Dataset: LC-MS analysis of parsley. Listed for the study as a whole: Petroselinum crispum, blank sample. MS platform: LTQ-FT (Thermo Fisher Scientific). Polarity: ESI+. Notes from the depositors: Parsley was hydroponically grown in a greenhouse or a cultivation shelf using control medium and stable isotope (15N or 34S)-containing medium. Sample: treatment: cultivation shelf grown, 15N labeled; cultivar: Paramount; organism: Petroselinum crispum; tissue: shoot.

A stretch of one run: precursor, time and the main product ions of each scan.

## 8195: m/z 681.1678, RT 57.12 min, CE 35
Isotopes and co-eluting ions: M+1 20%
301.1276 100
549.1214 44
663.2688 12
649.3502 9
286.0932 9
463.1818 7
302.2260 7
595.1304 6
662.3219 5
648.2386 5
505.3484 4
645.4127 4
631.3647 4
433.2143 3

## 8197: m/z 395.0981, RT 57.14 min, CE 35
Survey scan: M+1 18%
146.9237 100
377.1638 14
291.1632 13
118.9974 4
165.0286 4
231.0037 3

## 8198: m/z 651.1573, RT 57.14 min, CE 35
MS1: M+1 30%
271.0799 100
519.1694 65
565.1883 6
433.1233 5
475.2102 3

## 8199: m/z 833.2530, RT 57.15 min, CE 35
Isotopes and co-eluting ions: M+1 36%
519.1084 100
271.0750 66
433.1397 10
585.2359 7
475.1891 3

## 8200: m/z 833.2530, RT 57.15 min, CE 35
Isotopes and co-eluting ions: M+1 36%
519.1337 100
271.0999 63
520.2163 13
433.1652 8
585.3592 5
272.1053 3

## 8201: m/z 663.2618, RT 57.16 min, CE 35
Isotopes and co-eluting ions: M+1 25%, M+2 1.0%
645.2792 100
631.3192 47
630.3311 5
305.1761 5

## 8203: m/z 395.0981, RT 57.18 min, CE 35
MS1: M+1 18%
146.9025 100
377.1461 15
291.1840 12
118.9856 5
164.9862 5

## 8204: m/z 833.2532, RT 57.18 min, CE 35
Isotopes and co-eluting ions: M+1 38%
519.1444 100
271.0667 66
585.3292 9
433.1856 8

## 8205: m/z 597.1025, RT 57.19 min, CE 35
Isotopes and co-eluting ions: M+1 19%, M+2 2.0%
223.1140 100
433.1857 51
553.2119 34
389.1020 8
224.2110 7
579.4102 6
578.5150 5
193.1251 5
511.0990 5
320.9069 4
381.2341 4

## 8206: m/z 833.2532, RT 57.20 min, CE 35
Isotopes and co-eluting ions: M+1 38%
519.1488 100
271.0829 65
520.1288 12
433.1758 8
585.1987 7
272.1663 4
475.1941 4

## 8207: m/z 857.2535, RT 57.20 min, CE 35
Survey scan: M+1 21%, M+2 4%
839.1422 100
271.1894 84
519.1696 51
591.3045 20
821.2411 12
813.3058 10
321.1255 7
573.1755 6
803.3871 5
313.2236 4
433.1569 4
609.2956 4
771.2618 3
561.2327 3
569.3384 3

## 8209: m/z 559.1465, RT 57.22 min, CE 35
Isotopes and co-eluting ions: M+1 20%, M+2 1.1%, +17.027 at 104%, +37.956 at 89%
541.4069 100
540.3802 79
395.1602 58
509.4383 40
549.8340 26
345.3051 23
484.8834 20
287.0735 19
276.2188 18
523.3172 17
469.4307 16
492.1545 15
399.2827 14
527.5517 13
245.1520 12
515.4448 12
482.2773 12
405.1937 12
449.1954 11
549.0115 11
374.2162 11
347.0503 11
512.0939 10
335.4058 10
481.4365 10
497.1732 10
542.1301 10
377.2333 9
270.9348 9
411.9962 9
529.6109 8
255.1860 8
409.3278 7
530.4025 7
459.8347 7
473.5171 7

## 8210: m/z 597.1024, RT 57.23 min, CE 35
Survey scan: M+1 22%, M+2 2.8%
223.1036 100
433.1325 70
553.2256 48
389.0301 12
579.4873 7
320.8568 7
224.1390 6
381.0836 6
578.6183 5
511.2181 4
181.0298 3
193.0972 3

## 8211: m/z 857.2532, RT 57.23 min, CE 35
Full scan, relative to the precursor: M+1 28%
839.1633 100
271.0707 80
519.1307 53
591.2747 19
821.3155 12
813.3012 9
573.1475 7
771.1526 6
501.2434 5
609.2603 5
803.1951 5
313.2349 4
321.1842 4
433.1214 3

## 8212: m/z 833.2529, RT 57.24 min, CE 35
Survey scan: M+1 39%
519.1404 100
271.0948 64
585.3510 10
520.3127 10
433.1055 6
272.0798 4

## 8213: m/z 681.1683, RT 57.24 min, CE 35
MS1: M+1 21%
301.0724 100
549.1693 49
662.2721 13
663.4299 9
286.1031 8
595.1969 7
649.2561 5
463.1008 5
637.1307 4
505.2074 4

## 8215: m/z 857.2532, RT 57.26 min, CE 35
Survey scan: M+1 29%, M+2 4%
839.1994 100
271.1456 77
519.2360 57
591.2659 18
821.2607 14
813.3602 7
803.2455 7
573.3040 7
609.2989 5
313.1819 4
555.3172 4
569.2255 4
433.1514 3
501.1412 3
771.2510 3

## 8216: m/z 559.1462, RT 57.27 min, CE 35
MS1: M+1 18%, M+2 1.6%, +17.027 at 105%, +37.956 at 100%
541.3959 100
540.7601 95
509.3085 24
523.1461 21
394.4008 18
480.7241 18
395.2487 17
311.0814 16
449.7858 15
465.3875 14
273.2388 13
404.6767 12
550.4254 12
293.0104 11
435.2817 11
515.4786 11
397.3881 10
539.7789 9
165.1347 9
525.4442 7
389.1754 7
375.3837 7
343.1338 7
433.0231 7
469.2096 7
365.3809 7
186.8654 7
508.1514 7
556.9349 6
497.0920 6
381.1727 6
438.1116 6
327.2178 6
345.0538 6
528.4034 6
486.2673 5

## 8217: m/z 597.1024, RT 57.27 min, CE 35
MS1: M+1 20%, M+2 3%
433.0892 100
223.2075 93
553.1874 60
389.0864 16
579.4196 13
224.2706 8
511.2912 8
320.9568 7
578.5360 7
193.0468 5
386.4091 4
208.1072 4
573.7652 4
588.2866 3
178.9243 3
451.2486 3
582.3704 3

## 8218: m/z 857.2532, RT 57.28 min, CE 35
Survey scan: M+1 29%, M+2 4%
839.2059 100
271.0786 81
519.1940 52
840.1862 34
591.2071 16
272.1545 10
821.1589 10
813.1926 10
520.2023 9
609.2934 7
573.0961 7
592.2429 6
321.1556 5
814.2189 4
433.0545 4
551.3112 4
555.3518 4
822.2982 4
367.1329 3
771.1807 3

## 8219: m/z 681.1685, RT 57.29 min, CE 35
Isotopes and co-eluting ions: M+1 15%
301.1370 100
549.1212 50
663.2734 13
662.1958 12
286.0415 9
595.0650 8
649.2867 6
463.1995 5
637.2834 4
648.3082 4
505.1641 4
258.1667 3

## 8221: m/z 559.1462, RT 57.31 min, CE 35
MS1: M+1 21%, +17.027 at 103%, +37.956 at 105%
541.2102 100
540.3211 63
394.9788 57
487.1298 39
515.4429 39
509.0886 38
477.2754 31
499.2186 25
550.3537 22
435.3151 21
513.9406 19
542.2158 19
341.3911 17
367.3602 16
535.2779 16
437.3702 15
491.3657 15
281.1032 12
498.2330 12
233.0600 11
500.5255 11
279.0607 10
294.2169 10
436.1246 9
433.2659 9
488.4828 9
447.0482 8
378.9689 8
473.8474 8
202.9402 8
424.4162 8
473.0720 8
293.3148 8
239.2074 8
504.7228 7
289.0765 7

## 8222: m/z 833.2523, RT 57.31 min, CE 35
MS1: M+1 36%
519.1415 100
271.1121 92
520.1376 57
272.0463 29
586.1887 10
587.3905 8
817.2331 8
433.2740 7
521.1785 6
585.3162 4
475.1868 3

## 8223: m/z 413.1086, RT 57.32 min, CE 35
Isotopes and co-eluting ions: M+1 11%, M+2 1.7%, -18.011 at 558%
395.3716 100
394.4055 50
369.1269 21
367.2447 17
376.1627 9
339.1712 8
385.9221 7
291.2430 7
398.4004 7
377.1126 6
176.8113 6
197.2296 5
404.3308 4
174.9908 4
157.1691 4
236.1302 4
261.1991 4
189.1268 3
397.2810 3
319.3129 3
351.1846 3
301.2925 3
384.0858 3
354.1082 3
371.3502 3
331.0422 3

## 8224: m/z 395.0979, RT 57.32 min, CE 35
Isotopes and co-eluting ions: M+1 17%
146.9124 100
147.9457 31
377.1894 12
378.2433 12
291.1111 10
292.0638 8
118.8877 4

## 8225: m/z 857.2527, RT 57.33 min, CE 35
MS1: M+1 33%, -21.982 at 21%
839.1902 100
271.0431 88
519.1621 59
840.2878 40
591.1693 15
821.3173 14
272.1473 13
520.1256 12
609.3747 10
803.3083 8
321.2108 7
813.2175 7
573.1953 6
771.1083 6
822.2537 6
592.2781 5
367.3121 5
501.2200 3
433.0408 3
804.3015 3
313.1638 3
569.2575 3

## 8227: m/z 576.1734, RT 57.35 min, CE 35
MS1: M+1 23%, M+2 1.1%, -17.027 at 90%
395.2057 100
558.5751 40
557.2593 26
359.2458 7
541.1242 7
545.1863 5
567.4867 4
352.1733 3

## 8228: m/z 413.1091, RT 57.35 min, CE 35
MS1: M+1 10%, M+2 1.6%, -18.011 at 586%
395.3347 100
394.3722 49
300.3546 9
367.1797 9
369.1894 9
357.4089 8
404.3795 8
381.4626 6
229.2176 6
301.2867 6
403.4958 6
397.8448 5
341.1664 4
233.0822 4
396.0923 4
368.3712 3
340.3881 3
331.0500 3
256.1814 3
280.1553 3
317.0532 3
204.1238 3
366.3258 3
339.6503 3

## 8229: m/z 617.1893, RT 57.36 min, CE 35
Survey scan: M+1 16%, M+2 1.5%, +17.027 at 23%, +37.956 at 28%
599.3757 100
573.4693 58
598.5591 39
595.3102 14
463.2443 14
518.3170 13
572.6756 12
479.4150 12
433.4848 9
554.5258 9
562.4326 8
558.3415 8
525.6125 8
589.6644 7
453.4724 7
524.5977 7
457.2589 6
414.4250 6
555.7281 6
581.3136 6
485.1290 6
560.2985 6
545.4738 5
311.3046 5
482.1913 5
594.2925 5
517.1253 5
493.1652 5
537.2563 5
531.0593 5
379.2238 4
535.9649 4
557.5945 4
567.0909 4
527.2349 4
362.3042 4

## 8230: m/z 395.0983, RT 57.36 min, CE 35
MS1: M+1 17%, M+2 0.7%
146.9193 100
148.0158 46
378.2680 13
377.1750 11
292.1149 10
291.1943 8
165.0260 4
126.9585 4
119.0061 3

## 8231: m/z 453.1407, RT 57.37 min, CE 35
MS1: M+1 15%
146.9204 100
435.3798 49
290.9896 40
351.2344 18
409.0964 16
315.0926 8
417.3188 8
309.2295 7
289.2009 6
431.3058 6
437.7130 5
316.8946 5
333.2612 4
355.2748 4
408.3854 4
394.4012 4
416.0539 3
282.2751 3
407.1179 3

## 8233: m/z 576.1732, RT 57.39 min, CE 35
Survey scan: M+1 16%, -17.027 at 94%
395.2245 100
557.3201 34
558.5974 34
445.3936 7
531.3658 6
413.3985 5
546.6489 5
352.6557 4
361.1967 4
271.1517 4
393.1764 4
443.4033 3
494.6791 3
449.2852 3

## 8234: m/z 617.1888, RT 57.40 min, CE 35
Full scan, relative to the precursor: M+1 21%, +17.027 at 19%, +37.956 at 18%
599.3632 100
598.5410 79
573.3112 50
585.2414 38
581.3086 27
493.3392 26
595.0629 26
446.4714 18
608.4552 16
516.3490 13
317.2730 13
435.1913 13
569.7603 12
513.7867 12
568.0779 12
219.1655 11
601.3225 10
482.3622 9
553.0718 9
462.2317 8
572.5413 8
329.1624 8
468.9819 8
319.3316 7
512.0113 7
451.3127 7
242.9479 7
556.2316 7
523.3801 7
571.1063 7
250.2007 7
486.1824 7
500.3901 7
534.3636 7
487.4537 7
587.9622 7

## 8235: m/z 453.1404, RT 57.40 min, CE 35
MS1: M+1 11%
146.9340 100
435.0436 73
291.1921 72
409.4892 23
351.3374 15
425.2336 15
285.0523 13
395.3068 10
331.1745 9
271.1048 8
417.3271 7
309.2790 7
149.0609 7
439.2689 6
393.4498 6
231.0747 6
187.0135 5
326.1154 5
196.9846 5
329.3661 4
210.8987 4
333.3793 4
438.1798 4
281.2228 4
325.2780 4
379.3705 4

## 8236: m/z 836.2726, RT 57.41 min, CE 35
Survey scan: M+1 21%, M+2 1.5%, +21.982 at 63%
519.1801 100
271.0820 82
520.1749 17
433.1287 10
272.1709 9
587.3116 7
521.2203 4
475.2204 4
817.2085 3

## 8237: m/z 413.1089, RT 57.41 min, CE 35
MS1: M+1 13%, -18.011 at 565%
395.3105 100
394.4337 53
367.2963 14
369.3794 13
377.4585 9
315.7103 8
201.2418 6
370.2948 6
263.2265 6
162.9612 6
354.4000 5
147.0884 5
396.2825 4
383.2694 4
351.1837 4
379.4207 4
339.1079 4
301.3525 4
404.4800 4
341.2317 3

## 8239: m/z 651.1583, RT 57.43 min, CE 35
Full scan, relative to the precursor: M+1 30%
271.1110 100
519.1221 65
520.1852 22
272.1048 20
565.1309 7
521.2695 5
433.1458 4
475.2182 4

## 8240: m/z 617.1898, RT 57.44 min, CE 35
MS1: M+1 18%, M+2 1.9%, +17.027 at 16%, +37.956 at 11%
599.3130 100
572.6508 41
573.4619 29
493.3822 25
482.4062 24
581.2039 21
598.3567 20
589.1910 18
557.6111 16
495.3277 16
479.0423 14
550.6326 14
585.1893 13
471.0133 12
594.7144 12
285.1408 11
548.0790 10
538.6929 8
449.0541 8
303.0988 8
533.5361 8
461.4261 7
453.3434 7
602.4121 6
491.1359 6
600.8294 6
193.1776 6
376.2307 6
257.2274 5
252.0318 5
524.6875 5
468.0888 5
419.7888 5
329.2128 5
480.5793 4
553.6771 4

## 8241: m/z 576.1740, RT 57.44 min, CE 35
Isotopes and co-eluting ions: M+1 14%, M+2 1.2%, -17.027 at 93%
395.1421 100
558.3261 29
557.3307 26
558.9867 13
567.0889 9
446.6891 8
509.2202 5
445.4324 5
358.7446 5
489.4973 4
451.0479 4
447.3602 4
338.9541 4
255.0038 4
349.1692 3

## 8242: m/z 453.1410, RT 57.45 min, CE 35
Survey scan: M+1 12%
146.9999 100
435.4648 62
291.1994 38
434.4519 24
271.1595 19
416.8381 14
420.4039 13
444.9383 13
395.1655 13
437.1668 12
408.4033 11
367.8703 10
266.9307 8
333.3961 7
309.3054 6
223.2442 6
429.7687 6
438.1454 6
327.4033 5
348.7424 5
424.1152 5
273.0473 5
343.1041 4
391.3569 4
264.9919 4
398.3418 3
400.1844 3
